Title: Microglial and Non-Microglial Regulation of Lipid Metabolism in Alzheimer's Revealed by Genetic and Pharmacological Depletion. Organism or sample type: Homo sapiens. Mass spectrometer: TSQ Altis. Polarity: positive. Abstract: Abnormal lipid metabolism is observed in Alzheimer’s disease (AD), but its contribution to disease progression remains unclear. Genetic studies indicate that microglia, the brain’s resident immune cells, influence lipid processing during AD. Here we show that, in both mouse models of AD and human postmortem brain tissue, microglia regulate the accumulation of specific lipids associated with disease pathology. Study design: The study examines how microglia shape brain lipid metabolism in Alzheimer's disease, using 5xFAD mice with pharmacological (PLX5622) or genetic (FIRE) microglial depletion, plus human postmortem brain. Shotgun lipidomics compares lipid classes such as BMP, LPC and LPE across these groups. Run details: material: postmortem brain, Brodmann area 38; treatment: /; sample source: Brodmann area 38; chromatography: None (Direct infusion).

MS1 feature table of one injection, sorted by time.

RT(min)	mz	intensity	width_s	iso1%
6.04	887.3	2.4e5	18	-
6.04	689.8	2.0e5	6	-
6.05	923.8	2.6e5	9	-
6.05	985.6	2.5e5	56	-
6.05	984.5	2.4e5	13	-
6.05	942.9	2.2e5	29	-
6.05	939.3	2.2e5	3	-
6.05	969.8	2.1e5	9	-
6.07	967.5	2.4e5	25	-
6.08	614.9	2.6e5	21	-
6.08	958.0	2.5e5	11	-
6.08	952.4	2.5e5	10	84
6.08	885.0	2.1e5	6	-
6.08	951.2	2.0e5	11	-
6.09	906.3	2.4e5	11	-
6.09	988.0	2.2e5	17	-
6.13	939.5	2.3e5	18	-
6.13	960.9	2.2e5	11	-
6.13	997.1	1.8e5	10	-
6.16	981.5	2.5e5	32	-
6.16	957.3	2.1e5	14	-
6.16	998.1	1.9e5	8	-
6.16	984.7	1.7e5	8	-
6.17	602.5	2.4e5	15	-
6.17	874.9	2.3e5	5	-
6.19	627.9	2.3e5	11	-
6.19	822.1	2.0e5	5	-
6.20	628.7	2.6e5	24	-
6.20	825.2	2.0e5	10	-
6.21	916.3	2.5e5	16	-
6.21	716.9	2.5e5	11	-
6.21	608.7	2.4e5	6	-
6.21	960.4	2.2e5	28	-
6.21	933.1	2.1e5	10	-
6.23	978.5	2.1e5	7	-
6.23	932.3	2.1e5	5	-
6.23	985.4	2.0e5	12	-
6.23	980.9	1.8e5	10	-
6.23	999.5	1.8e5	25	-
6.25	894.1	2.3e5	26	-
